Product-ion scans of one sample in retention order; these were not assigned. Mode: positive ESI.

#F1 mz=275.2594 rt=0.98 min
> 103.0735/5
> 109.1049/6
> 121.9122/6
> 146.0684/8
> 149.1325/6
> 153.1277/5
> 159.1370/9
> 191.1783/7
> 204.9995/7
> 212.9751/6
> 213.9189/4
> 215.0896/6
> 251.9540/6
> 257.1211/6
> 257.2467/100
> 258.2489/34
> 275.2563/29

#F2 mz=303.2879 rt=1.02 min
> 99.1208/6
> 101.0621/7
> 117.0940/6
> 121.1013/6
> 131.1038/15
> 132.1028/6
> 139.1109/16
> 173.1330/6
> 173.1565/7
> 183.0364/7
> 196.0917/7
> 205.1810/6
> 211.2044/4
> 215.1976/6
> 229.1689/6
> 229.2141/7
> 257.2487/7
> 285.0006/7
> 285.2777/100
> 286.2820/31
> 303.2884/31

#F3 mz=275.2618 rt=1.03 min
> 95.0851/5
> 97.1003/5
> 103.0718/9
> 115.0057/4
> 116.0528/6
> 117.0918/5
> 131.1065/4
> 135.1225/4
> 143.1040/4
> 173.1530/4
> 174.1626/4
> 186.9329/5
> 187.1709/4
> 188.1745/5
> 197.1846/5
> 201.1887/5
> 205.1760/4
> 209.1939/5
> 238.2245/4
> 256.8948/4
> 257.2468/100
> 258.2498/19
> 275.2582/23

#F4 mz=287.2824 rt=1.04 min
> 91.0498/9
> 97.1022/8
> 98.1079/8
> 101.0581/16
> 103.0772/37
> 106.0889/9
> 109.0987/17
> 111.0792/9
> 111.1223/13
> 117.0896/17
> 129.0900/16
> 131.1071/20
> 135.1179/14
> 141.1627/8
> 145.1232/15
> 146.1260/13
> 153.1230/20
> 163.1446/8
> 191.1618/13
> 201.1825/29
> 215.1969/18
> 216.2078/8
> 231.1355/8
> 243.2357/12
> 248.2438/8
> 265.2553/9
> 285.2775/100
> 287.2821/12

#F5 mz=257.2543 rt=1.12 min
> 89.0589/31
> 95.0858/25
> 97.1011/38
> 103.0753/100
> 107.0841/22
> 109.0988/35
> 111.1168/25
> 117.0896/81
> 121.1012/19
> 123.1172/22
> 125.0959/71
> 135.1165/33
> 139.1104/37
> 145.1207/30
> 149.1322/38
> 153.1230/35
> 159.1375/57
> 163.1472/45
> 167.1432/27
> 171.1305/23
> 173.1530/28
> 181.1568/25
> 187.1647/57
> 188.1743/21
> 201.1840/41
> 215.1975/23
> 219.2091/30
> 237.2195/25

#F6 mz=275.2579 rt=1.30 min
> 97.0983/8
> 103.0739/11
> 104.0773/9
> 104.9564/8
> 109.1029/8
> 121.1013/17
> 123.1159/9
> 125.0973/8
> 139.1128/9
> 149.1361/10
> 153.1303/10
> 163.1467/13
> 181.1557/8
> 201.1844/12
> 208.9467/9
> 213.9206/8
> 219.2110/6
> 229.1930/8
> 231.2050/10
> 237.2265/10
> 257.2451/100
> 258.2480/14
> 258.7208/8
> 275.2562/49

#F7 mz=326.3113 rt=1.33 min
> 109.1048/6
> 111.1171/5
> 117.0892/4
> 123.1169/8
> 125.0936/4
> 125.1331/4
> 137.1312/4
> 155.1785/3
> 215.2013/3
> 219.2118/3
> 267.2663/16
> 268.2723/4
> 285.2780/100
> 286.2817/26
> 303.2887/30
> 304.2894/9

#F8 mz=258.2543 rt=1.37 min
> 89.0612/32
> 95.0860/22
> 97.1008/44
> 103.0756/100
> 107.0846/22
> 109.0997/29
> 111.0785/14
> 111.1162/27
> 115.0760/24
> 117.0910/87
> 123.1148/20
> 125.0958/29
> 131.1069/40
> 137.1286/19
> 139.1098/28
> 145.1227/23
> 149.1327/39
> 159.1376/46
> 163.1475/26
> 173.1553/18
> 177.1633/22
> 187.1673/37
> 201.1852/35
> 219.2091/21
> 220.2147/16
> 229.2151/20
> 239.2395/24
> 256.2605/25

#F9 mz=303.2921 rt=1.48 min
> 103.0717/7
> 109.0994/7
> 117.0853/6
> 125.0982/7
> 139.1127/8
> 192.1774/6
> 195.1017/6
> 201.1888/8
> 206.1825/6
> 219.1911/10
> 233.0102/6
> 233.0709/6
> 248.2343/6
> 257.2549/6
> 260.2740/7
> 265.2500/8
> 269.0618/6
> 284.0916/6
> 285.2776/100
> 286.2812/12
> 287.2791/5

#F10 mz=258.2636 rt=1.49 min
> 97.0630/24
> 103.0754/100
> 104.0795/26
> 109.1022/27
> 111.0806/27
> 117.0904/58
> 121.1023/57
> 125.0954/35
> 131.1062/35
> 135.1189/53
> 136.1166/21
> 139.1106/24
> 143.1047/21
> 145.1234/23
> 153.1289/28
> 159.1378/40
> 160.1411/17
> 163.1427/26
> 167.1400/24
> 173.1523/27
> 187.1662/49
> 188.0708/18
> 201.1852/21
> 205.1766/20
> 219.2093/31
> 220.2123/17
> 237.2214/29
> 256.2657/17

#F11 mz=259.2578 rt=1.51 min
> 95.0850/7
> 96.0919/7
> 97.0651/8
> 97.0994/7
> 101.0520/6
> 103.0739/23
> 112.0863/7
> 113.1370/7
> 117.0907/7
> 121.0990/10
> 123.1158/7
> 129.0990/7
> 131.1086/7
> 139.1087/12
> 145.1242/21
> 145.9865/7
> 149.1295/8
> 153.1246/18
> 173.1525/19
> 181.1570/6
> 183.1734/8
> 187.1666/8
> 192.1773/7
> 215.1986/9
> 219.1939/6
> 230.2444/7
> 234.2134/11
> 257.2463/100

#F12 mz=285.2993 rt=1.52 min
> 93.0737/28
> 95.0841/44
> 97.1028/25
> 103.0747/57
> 107.0887/38
> 109.0992/37
> 111.0803/38
> 111.1157/25
> 115.0760/31
> 117.0902/100
> 123.1172/32
> 125.0933/35
> 129.0944/25
> 131.1044/35
> 135.1167/55
> 139.1118/24
> 145.1215/41
> 149.1327/32
> 153.1263/33
> 163.1479/35
> 167.1415/27
> 168.1464/31
> 173.1546/62
> 177.1629/32
> 181.1559/51
> 215.1984/50
> 243.2299/56
> 261.2462/27

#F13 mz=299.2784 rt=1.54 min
> 95.0838/6
> 103.0745/6
> 109.1003/10
> 113.1328/3
> 123.1173/4
> 138.1342/3
> 139.1088/4
> 139.1493/5
> 145.1213/4
> 173.1546/4
> 195.1684/4
> 221.2197/5
> 239.2352/15
> 240.2369/9
> 241.2443/7
> 257.1656/3
> 257.2473/100
> 258.2501/30
> 259.2518/4
> 275.2579/29
> 276.2608/12

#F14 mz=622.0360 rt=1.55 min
> 111.1097/6
> 125.9880/6
> 168.9674/7
> 190.9639/7
> 206.9702/7
> 210.9170/11
> 222.9572/7
> 224.9835/6
> 228.9793/7
> 245.9318/9
> 248.9742/6
> 249.9005/9
> 255.0085/10
> 269.9987/7
> 270.9371/8
> 274.9354/9
> 283.9510/7
> 290.9317/8
> 291.9500/9
> 322.9563/7
> 331.9544/13
> 334.9311/7
> 352.9340/7
> 359.2520/7
> 391.9697/7
> 431.9815/7
> 568.9385/7
> 622.0291/100

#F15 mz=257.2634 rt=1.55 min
> 89.0612/34
> 95.0851/58
> 97.0659/29
> 101.0593/30
> 103.0758/86
> 107.0832/29
> 109.1004/29
> 117.0900/100
> 125.0924/30
> 127.1165/32
> 131.1070/68
> 134.0476/30
> 139.1119/92
> 145.1216/31
> 149.1317/81
> 153.1270/39
> 159.1373/75
> 163.1456/51
> 167.1438/42
> 173.1526/69
> 177.1647/43
> 187.1675/92
> 201.1825/38
> 213.9161/29
> 219.2160/45
> 220.2167/40
> 221.2121/29
> 237.2202/66

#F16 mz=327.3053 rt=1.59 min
> 109.1016/3
> 111.1137/5
> 123.1171/5
> 149.1335/4
> 187.1681/3
> 249.2569/5
> 265.2483/4
> 267.2697/13
> 268.2703/6
> 285.2781/100
> 286.2826/20
> 287.2834/4
> 303.2878/31
> 304.2925/7

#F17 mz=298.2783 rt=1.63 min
> 104.0804/4
> 109.1003/8
> 111.0813/3
> 126.1345/3
> 143.1112/4
> 187.1676/3
> 201.1855/3
> 233.2047/3
> 239.2355/18
> 240.2384/3
> 257.2468/100
> 258.2497/21
> 259.2498/7
> 275.2573/29
> 276.2581/8

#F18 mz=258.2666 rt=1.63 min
> 95.0851/37
> 103.0745/100
> 107.0848/28
> 110.1041/21
> 111.0791/28
> 117.0908/61
> 121.0991/31
> 125.0944/28
> 125.1328/30
> 131.1074/39
> 139.1112/24
> 143.1088/20
> 145.1208/57
> 146.1261/20
> 149.1313/31
> 153.1259/20
> 157.1189/21
> 163.1438/32
> 167.1473/26
> 173.1531/37
> 187.1680/54
> 191.1646/26
> 201.1827/42
> 202.1855/24
> 205.1781/28
> 215.2074/20
> 219.2097/27
> 256.2599/23

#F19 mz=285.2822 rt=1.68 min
> 95.0849/5
> 97.0987/5
> 103.0750/19
> 107.0840/6
> 109.1014/4
> 111.0810/6
> 117.0906/5
> 121.0992/4
> 123.1152/4
> 125.0953/8
> 139.1130/9
> 145.1209/4
> 149.1305/6
> 151.1494/4
> 153.1274/8
> 155.1769/4
> 163.1502/5
> 173.1516/5
> 177.1623/5
> 187.1657/6
> 191.1766/7
> 199.1710/6
> 201.1821/4
> 205.1817/4
> 209.1823/4
> 229.2099/6
> 233.2166/3
> 285.2784/100

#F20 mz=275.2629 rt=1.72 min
> 103.0738/11
> 109.0986/5
> 117.0896/5
> 124.1218/6
> 125.1004/6
> 135.1155/5
> 138.1389/5
> 139.0095/6
> 139.1103/6
> 143.1158/5
> 145.1212/5
> 147.1178/6
> 149.1237/5
> 151.1457/6
> 163.1466/7
> 165.1283/5
> 173.1276/5
> 187.1628/10
> 193.9731/7
> 195.1739/6
> 201.1844/10
> 210.1928/5
> 210.9603/6
> 221.1470/5
> 238.2287/7
> 257.2467/100
> 258.2514/21
> 273.1719/5

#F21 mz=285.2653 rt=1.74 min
> 96.0900/40
> 97.0991/52
> 103.0745/70
> 109.1006/66
> 111.0791/49
> 112.1200/48
> 117.0895/59
> 125.0559/45
> 125.0944/75
> 131.1067/52
> 135.1172/63
> 139.1134/51
> 149.1342/42
> 153.1293/46
> 159.1377/40
> 163.1504/76
> 167.1431/76
> 173.1495/82
> 177.1613/35
> 187.1711/68
> 191.1746/48
> 195.1771/45
> 201.1822/48
> 209.1871/51
> 215.2025/61
> 243.2329/35
> 247.2384/100
> 265.2521/49

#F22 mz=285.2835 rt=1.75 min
> 89.0594/27
> 95.0841/41
> 103.0749/100
> 104.0774/28
> 111.0782/33
> 111.1134/26
> 117.0935/80
> 121.1000/37
> 125.0941/58
> 131.1052/36
> 135.1162/72
> 139.1118/45
> 143.1090/27
> 145.1227/38
> 149.1303/50
> 153.1256/60
> 163.1492/37
> 173.1508/39
> 177.1617/26
> 181.1594/28
> 201.1824/61
> 209.1938/40
> 215.2000/47
> 229.2171/37
> 233.2088/29
> 243.2299/34
> 247.2401/39
> 265.2484/48

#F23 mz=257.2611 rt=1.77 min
> 95.0851/28
> 97.0629/24
> 97.1002/23
> 101.0622/19
> 103.0745/100
> 104.0788/19
> 107.0873/20
> 116.0613/15
> 117.0897/40
> 121.1000/20
> 125.0940/15
> 131.1040/34
> 135.1170/39
> 139.1116/38
> 145.1232/16
> 149.1333/25
> 153.1283/25
> 159.1375/41
> 163.1499/29
> 173.1513/62
> 181.1604/18
> 187.1674/35
> 195.1694/26
> 201.1839/48
> 211.2115/18
> 213.9188/19
> 219.2036/17
> 237.2161/16

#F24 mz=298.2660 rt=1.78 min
> 95.0847/3
> 103.0753/4
> 109.1029/4
> 123.1153/6
> 195.1740/3
> 221.2286/6
> 239.2381/10
> 240.2413/5
> 257.2457/100
> 258.2508/24
> 259.2465/4
> 275.2571/26
> 276.2592/11
> 298.2670/3

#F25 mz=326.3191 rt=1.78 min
> 95.0869/4
> 103.0721/5
> 109.1019/5
> 123.1158/6
> 131.1043/4
> 137.1312/3
> 139.1135/4
> 141.1620/4
> 247.2368/3
> 249.2612/3
> 265.2513/3
> 267.2655/24
> 268.2682/5
> 285.2773/100
> 286.2810/28
> 287.2793/5
> 303.2886/19
> 304.2872/12

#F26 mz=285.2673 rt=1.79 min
> 97.0650/22
> 97.0992/17
> 103.0752/100
> 104.0771/18
> 109.1004/36
> 111.0788/35
> 111.1150/25
> 117.0907/72
> 121.1018/29
> 123.1160/17
> 125.0936/16
> 131.1068/35
> 135.1157/37
> 136.1208/20
> 139.1110/34
> 149.1309/44
> 153.1264/35
> 159.1373/17
> 163.1480/35
> 173.1548/20
> 187.1696/47
> 201.1862/32
> 205.1878/18
> 215.1995/20
> 229.2154/22
> 233.2090/20
> 247.2392/30
> 265.2512/18

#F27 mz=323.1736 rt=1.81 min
> 95.0864/6
> 97.0649/5
> 102.0437/5
> 107.0524/5
> 111.0866/5
> 111.1139/5
> 117.0884/4
> 121.1037/5
> 123.1165/8
> 125.1426/6
> 131.1059/6
> 143.1062/5
> 147.0402/4
> 149.1365/4
> 150.1330/6
> 153.1622/5
> 155.0818/4
> 167.1399/4
> 169.1948/5
> 181.1609/4
> 182.1953/5
> 209.1871/7
> 229.2199/8
> 249.2552/8
> 265.2498/8
> 267.2653/26
> 285.2773/100
> 303.2886/35

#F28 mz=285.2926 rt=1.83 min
> 95.0839/31
> 97.0992/31
> 103.0748/72
> 109.1021/60
> 111.1152/31
> 117.0914/45
> 123.1163/31
> 125.0940/40
> 135.1158/33
> 137.1311/36
> 145.1203/31
> 149.1140/31
> 149.1319/35
> 153.1263/32
> 159.1404/38
> 163.1495/50
> 167.1411/50
> 173.1541/100
> 187.1654/40
> 195.1733/40
> 201.1822/65
> 209.1910/48
> 215.1986/45
> 229.2135/34
> 233.2063/39
> 243.2331/28
> 247.2427/32
> 265.2516/39

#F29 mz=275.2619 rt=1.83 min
> 103.0738/5
> 107.0853/7
> 108.0048/7
> 111.0812/7
> 117.0895/14
> 135.1177/7
> 149.1288/8
> 159.1398/12
> 187.1638/7
> 193.9673/6
> 207.0626/6
> 219.1954/6
> 237.2186/11
> 255.2349/7
> 257.2476/100
> 258.2503/32
> 259.2488/6

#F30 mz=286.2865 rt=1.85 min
> 103.0759/98
> 111.0788/37
> 117.0902/100
> 121.1020/76
> 125.0948/77
> 131.1041/46
> 135.1169/86
> 136.1156/42
> 143.1038/44
> 149.1310/95
> 153.1261/48
> 159.1349/59
> 163.1463/49
> 167.1386/39
> 167.1784/47
> 173.1517/62
> 177.1639/61
> 181.1524/41
> 187.1688/71
> 191.1765/67
> 195.1766/39
> 201.1830/86
> 215.2010/54
> 229.2168/42
> 233.2074/37
> 243.2272/44
> 261.2423/52
> 265.2521/35

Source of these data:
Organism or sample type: Homo sapiens
Mass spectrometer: maXis
Preparation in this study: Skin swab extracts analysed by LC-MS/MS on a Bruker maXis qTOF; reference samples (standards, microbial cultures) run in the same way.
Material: skin swab
Data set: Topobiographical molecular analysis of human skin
